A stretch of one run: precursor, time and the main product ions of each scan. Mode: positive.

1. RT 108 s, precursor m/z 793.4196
452.1825 7
450.2101 9
356.1393 12
355.1393 35
337.1281 7
328.1462 26
327.1454 100
309.1335 19
230.1584 6
229.1536 50
214.0583 5
183.1474 4
70.0661 10

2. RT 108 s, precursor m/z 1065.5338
1065.5425 100
1038.5387 1
1037.5586 1
856.3968 2
822.4070 2
821.4136 1
809.3809 1
794.4378 1
721.4376 1
708.3173 1
706.3316 2
701.3371 2
701.1891 1
635.5731 1
610.3506 1
554.2588 2
536.2059 1
468.2624 1
460.5567 1
440.0437 1
429.2225 3
365.2324 1
337.2176 1
245.1316 2
240.1759 1
183.1509 1
80.0108 1
70.0654 3

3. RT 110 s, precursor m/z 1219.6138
1219.6270 100
719.8956 1
528.2933 1
74.9385 1

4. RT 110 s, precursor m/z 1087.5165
1087.5245 100
746.3810 2
726.6764 16
693.2731 7
484.2514 4
461.9467 2
155.8222 5

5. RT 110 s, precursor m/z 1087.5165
1087.5173 100
1082.4141 3
1072.3173 2
1069.5448 2
1058.4915 2
937.4661 1
787.3729 2
761.3813 2
707.3078 3
603.2696 3
506.2807 5
399.2239 1

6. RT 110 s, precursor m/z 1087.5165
1087.5181 100
1059.5830 3
1059.4846 3
1026.9497 4
991.4814 3
975.5018 1
953.4842 3
945.4289 4
758.4741 2
664.3530 3
602.2761 3
593.2642 3
562.2755 1
552.2665 2
450.2351 3
362.4428 3
358.2119 5
316.1031 1
127.1014 4

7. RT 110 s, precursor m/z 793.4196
793.4240 100
790.8472 5
789.4670 2
777.2151 5
776.4238 4
775.4233 12
775.3750 3
680.3658 2
666.1812 2
567.2864 4
566.2732 5
565.2778 14
564.2597 4
453.2069 8
452.2040 3
439.2910 6
355.1441 11
284.1341 2
243.0866 21
241.0954 10
112.0879 4

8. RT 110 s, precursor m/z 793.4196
793.4165 86
777.4073 16
776.4088 22
775.4033 23
693.2698 16
657.3361 17
568.2921 13
566.2678 19
565.2733 100
495.2110 25
478.1996 24
473.2071 22
452.1972 16
440.2945 26
439.2864 90
421.1119 18
357.1397 13
356.1508 12
355.1314 58
337.1224 41
327.1403 41
313.0741 22
309.1297 32
306.1198 15
301.1374 15
230.1533 31
229.1538 22
140.0615 20

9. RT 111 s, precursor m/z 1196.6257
1196.6375 100
1190.3708 1
1049.5886 1
799.4359 2
789.4706 1
695.3469 1
662.4023 1
656.3820 1
609.3510 1
536.2944 1
480.2375 1
396.8558 1
376.2312 2
369.4011 1
326.1671 2
213.0986 1
86.0951 1

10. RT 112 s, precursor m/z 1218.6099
1218.6129 100
1214.1108 1
1212.2998 3
550.3186 5
346.3848 1

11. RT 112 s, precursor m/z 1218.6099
1218.6154 100
1190.6241 3
1024.3000 1
886.5084 3
838.4321 4
690.3480 1
677.3109 1
617.3292 3
554.2996 3
489.6768 1
374.3955 1

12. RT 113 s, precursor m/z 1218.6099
1218.6123 100
1195.3149 3
1138.0612 1
1119.5317 1
1106.5336 2
1106.4619 2
1097.5431 1
1021.4822 2
1020.4785 3
903.9803 1
865.4373 2
838.4370 4
783.2903 2
710.2687 4
627.3604 4
595.3628 3
589.2599 1
516.0385 3
490.2834 4
467.2681 5
395.8085 1
393.2604 6
383.2791 1
245.1228 7
70.0678 3

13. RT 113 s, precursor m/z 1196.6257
1196.6232 100
1155.8015 3
775.4412 3
688.3616 4
668.3692 1
609.3566 4
578.3266 9
337.2153 16
138.1240 8
86.0958 14

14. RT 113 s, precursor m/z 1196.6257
1196.6267 100
1188.8751 6
1179.6820 6
1163.4679 3
1097.5439 6
968.4724 5
952.4541 8
926.5039 5
871.4524 2
790.4256 5
732.2499 2
690.3701 9
688.2892 6
672.2731 3
669.2867 4
636.3570 2
633.2729 4
628.3406 6
626.3145 3
610.3267 5
606.2537 8
605.2786 4
586.2783 3
495.2900 3
480.2853 6
356.2776 4
205.1095 4
183.1472 8

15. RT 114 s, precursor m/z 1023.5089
1023.5217 100
144.1825 1

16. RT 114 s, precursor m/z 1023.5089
1023.5195 100
893.4919 1
637.2776 1
609.2903 1
405.2072 1

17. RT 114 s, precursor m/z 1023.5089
1023.5213 100
911.4263 2
910.4302 4
893.3904 1
649.3268 1
641.2888 1
576.3245 1
536.2372 1
405.2087 2
321.1272 1
222.0900 1
195.0619 1

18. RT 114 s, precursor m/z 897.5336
897.5438 100
895.4823 1
882.5209 1
879.5255 1
866.5071 1
866.4365 1
855.3167 1
840.3573 1
804.8131 1
780.4197 2
751.2910 1
750.4036 1
733.2805 1
662.2259 1
536.2465 1
526.3079 1
328.2299 2
286.1822 1
132.1043 2
115.0237 1

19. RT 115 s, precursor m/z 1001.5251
1001.5360 100
716.3618 3
629.3571 3
628.3500 6
627.3477 26
384.2298 17
383.2273 63

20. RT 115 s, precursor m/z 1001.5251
1001.5320 11
629.3508 4
628.3554 12
627.3497 28
384.2308 19
383.2281 100
229.1522 5

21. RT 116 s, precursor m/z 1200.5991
1200.6097 100
819.3486 1
387.3781 1

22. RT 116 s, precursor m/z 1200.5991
1200.6129 100
1172.6211 1
682.2872 1
661.3578 1
582.2960 1
573.4215 1
383.2271 1
341.1850 1

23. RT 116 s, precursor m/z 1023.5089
1023.5152 100
1009.6155 7
906.4716 11
585.2177 4
470.2538 3
417.5138 7
320.1182 9

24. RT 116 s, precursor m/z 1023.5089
1023.5108 100
1015.7120 2
1008.4079 8
974.4510 4
892.5009 4
708.4653 5
702.2970 6
684.2228 6
610.3436 3
583.2981 2
540.2090 4
441.2475 8
408.3189 4
383.2245 2
249.9097 2
229.8163 2

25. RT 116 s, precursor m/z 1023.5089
1023.5093 100
1008.3640 3
1005.4893 2
959.4844 4
911.4423 2
910.4613 3
906.9072 2
895.5132 3
865.5621 2
846.4585 4
662.2691 6
662.2334 4
649.3143 9
588.1376 2
569.1809 3
565.1962 3
552.2744 6
517.1422 2
515.2292 3
429.2342 5
399.2069 9
370.1520 4
339.1574 10
301.1307 3
231.1583 6
226.0980 12
95.0057 7
86.0991 6

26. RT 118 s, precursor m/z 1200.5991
1200.6099 100
1172.6366 1
1151.2898 1
603.3290 1
275.6936 1

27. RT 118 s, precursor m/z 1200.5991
1200.6097 100
1192.7177 1
1020.2206 2
622.2974 1

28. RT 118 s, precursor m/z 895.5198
895.5294 100
880.1168 1
879.5282 1
866.0096 1
852.9982 1
827.9122 1
827.6920 1
749.4863 1
748.4794 1
702.4496 1
649.3763 1
639.3002 1
631.3522 1
589.3712 1
571.1968 1
533.2733 1
488.3356 1
111.0440 1

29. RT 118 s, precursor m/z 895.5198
895.5255 100
879.5603 1
879.5020 1
868.0461 1
865.5100 1
825.2665 1
780.3122 1
748.4487 1
719.9120 1
702.4500 1
670.2927 1
656.0176 1
649.3876 1
627.9730 1
602.2679 1
496.2264 1
475.3391 1
408.2469 1
382.2788 1
362.2348 1
359.1432 1
344.2737 1
148.0962 1

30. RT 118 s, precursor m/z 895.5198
895.5253 100
881.2767 1
880.5300 4
879.5246 8
867.4933 1
866.5312 2
866.4838 1
865.5249 5
865.4955 4
749.4532 2
748.4562 10
704.4600 2
703.4589 2
702.4570 3
657.3317 2
649.3990 2
603.3885 3
535.4813 2
532.1603 3
520.3401 2
504.2062 2
503.3249 1
475.3248 3
399.1900 1
386.1910 2
247.0980 2
211.1269 3
160.0348 2

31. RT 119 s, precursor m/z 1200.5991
1200.6135 100
1198.5050 1
1057.5151 1
1010.5731 1
653.3037 1
400.0923 2

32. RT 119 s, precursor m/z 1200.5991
1200.6104 100
1198.8870 1
1172.6125 1
1045.4648 2
938.4609 1
808.3903 1

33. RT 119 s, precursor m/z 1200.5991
1200.6106 100
1193.2634 1
1173.6143 1
1172.6300 1
1156.6390 1
991.4662 1
929.5186 1
714.2833 1
518.2502 1
223.0813 1
70.0645 2

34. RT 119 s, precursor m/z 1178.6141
1178.6245 100
1174.2881 1
1172.5114 1
1172.0437 1
1081.5450 1
893.4734 1
826.4290 1
814.3904 1
672.3294 2
667.3325 1
609.3337 4
571.2867 1
475.2965 1
381.2355 1
337.2222 1
316.9443 1
183.1446 2
171.0895 2
137.0861 1
88.9154 2
56.0470 3

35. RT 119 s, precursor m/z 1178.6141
1178.6232 100
1151.6124 6
1150.6768 5
1150.6355 12
1036.5692 5
969.5145 8
934.5090 9
854.4061 6
815.4135 10
791.4200 5
771.4391 8
727.3926 6
667.3517 6
643.7593 7
609.3329 19
570.2894 7
562.2585 12
528.2788 7
467.2742 6
466.2435 7
441.1399 6
407.2196 16
379.2393 7
338.2263 8
302.1626 8
217.1355 9
183.1411 14
136.0691 11

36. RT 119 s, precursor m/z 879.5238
879.5334 100
603.4172 1
528.3680 1
430.1913 1

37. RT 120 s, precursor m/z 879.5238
879.5326 100
862.4908 1
764.3685 1
513.2452 1
509.2419 1
210.1028 1
140.0687 1
89.1261 1

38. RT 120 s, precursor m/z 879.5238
879.5319 100
865.5245 1
863.5017 1
862.5331 1
861.5139 2
821.5172 1
805.2679 1
763.4437 1
703.4558 1
702.4535 1
627.3293 1
589.3542 1
582.2292 1
547.3764 1
538.2404 1
526.2910 2
512.2773 2
475.3241 1
436.1807 1
400.2039 1
399.1915 1
375.2003 1
338.1807 1
253.1292 1
246.1174 1
222.1165 1
196.1260 1
140.0637 1

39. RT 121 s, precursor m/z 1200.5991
1200.6062 100
1198.8771 1
1195.0774 1
1194.5212 1
1194.4559 1
1193.2014 1
1051.0002 1
1010.7264 1
765.4363 1

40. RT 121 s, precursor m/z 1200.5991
1200.6067 100
1194.9097 1
1194.1691 1
1172.6158 1
879.5020 1
871.5632 1
807.2606 1
765.4048 1
765.2700 1
718.3441 2
118.0823 4

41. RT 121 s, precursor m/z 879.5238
879.5307 100
762.4708 1
761.4910 2
757.3535 1
702.4409 1
622.3098 1
603.3801 2
589.3463 1
581.3092 1
451.1643 1

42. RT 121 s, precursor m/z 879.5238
879.5323 100
874.8427 1
874.5765 1
862.5252 1
862.4886 1
787.2950 1
764.3837 1
763.4940 1
762.4818 4
761.4903 9
744.4629 1
736.3042 1
655.2864 1
645.4280 2
645.3825 1
641.6115 1
514.1678 1
513.2744 1
512.2919 1
512.2109 1
453.2140 1
442.3889 1
412.1702 1
399.1944 1
394.2461 1
170.0624 2
154.0798 2

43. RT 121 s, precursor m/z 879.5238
879.5300 100
871.7360 1
862.5173 2
789.2955 1
763.4893 2
762.4937 10
761.4877 25
735.4642 2
702.4573 2
631.3787 1
604.3912 1
603.3780 2
588.2230 2
587.4137 1
571.2498 1
524.2699 1
517.3121 1
475.3250 4
470.2030 1
456.1448 1
453.1902 2
396.2036 1
391.1174 2
264.1244 1
205.9495 1
190.0438 2
101.0716 2

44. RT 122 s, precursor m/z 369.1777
369.1733 100
351.1581 10
343.1874 4
342.1828 4
341.1868 6
339.1503 6
330.1751 3
324.1693 10
323.1678 45
317.1986 3
295.1754 5
285.1207 5
260.1240 5
254.0807 3
246.1028 3
241.1542 5
221.1289 4
220.1223 4
209.0478 4
204.0953 10
188.1339 5
178.1085 5
176.0976 8
166.0665 12
148.1006 9
134.0534 2
101.0624 2
94.0560 5

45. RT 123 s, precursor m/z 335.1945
290.1978 15
290.1482 23
289.1855 48
261.1884 57
241.0973 9
237.1439 8
209.0657 8
208.1370 18
204.0948 32
200.1541 10
177.1030 17
176.0979 100
164.1028 9
160.1008 8
154.1509 66
149.1046 20
149.0585 11
148.1040 90
136.1028 15
134.0542 11
132.0896 16
114.0823 13
95.0780 11
89.0305 11
86.0884 15
82.0607 14
76.0348 9
67.0493 13

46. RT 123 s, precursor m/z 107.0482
105.0612 61
93.0551 31
92.0473 15
91.0483 100
81.9296 49
81.0265 22
80.9279 16
80.0429 18
79.0476 29
77.0305 83
67.0498 6
66.0266 23
55.9306 15
54.0255 43
53.0335 8
51.0161 36

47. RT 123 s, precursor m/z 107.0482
105.0605 8
91.0496 80
81.0643 9
79.0473 42
78.0354 7
77.0311 100
67.0465 12
65.0333 39
55.0122 44
54.0348 24
53.0323 25
51.0163 50

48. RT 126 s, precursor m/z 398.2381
398.2354 100
313.1231 13
285.1545 21
283.1008 9
274.1515 19
261.0717 12
257.1185 14
248.1134 15
246.1349 25
243.1679 22
242.0314 29
231.1040 26
204.0224 12
191.0141 14
187.0992 10
185.1035 9
167.0545 22
156.0445 14
144.0776 21
134.0937 16
130.0473 22
124.9654 16
120.0792 21
119.0836 17
105.0676 15
100.0198 17
74.0225 15
57.0739 42

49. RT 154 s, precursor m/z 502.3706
486.3408 25
485.3349 100
380.2708 9
360.1993 15
359.2009 17
291.2130 9
209.1028 6
177.1040 6
175.0829 13
165.0714 5
133.0731 8
89.0491 10
85.0872 6
71.0765 13
57.0597 6

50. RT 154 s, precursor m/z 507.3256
507.3213 100
491.2527 1
348.6871 1
288.0668 1
238.0390 1
229.1446 1
223.1127 1
211.0645 1
196.0155 1
155.0662 1
72.0793 1
57.0251 1

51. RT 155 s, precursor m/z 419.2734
376.2428 43
362.2098 32
293.1197 26
275.1749 40
239.0925 50
187.0582 37
175.0673 23
136.0617 29
87.0369 100
85.0894 58
71.0771 26
57.0601 38

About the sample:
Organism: Antarctic bacteria
Acquired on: Agilent QTOF
Run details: medium: SBD; treatment: untreated control
Title: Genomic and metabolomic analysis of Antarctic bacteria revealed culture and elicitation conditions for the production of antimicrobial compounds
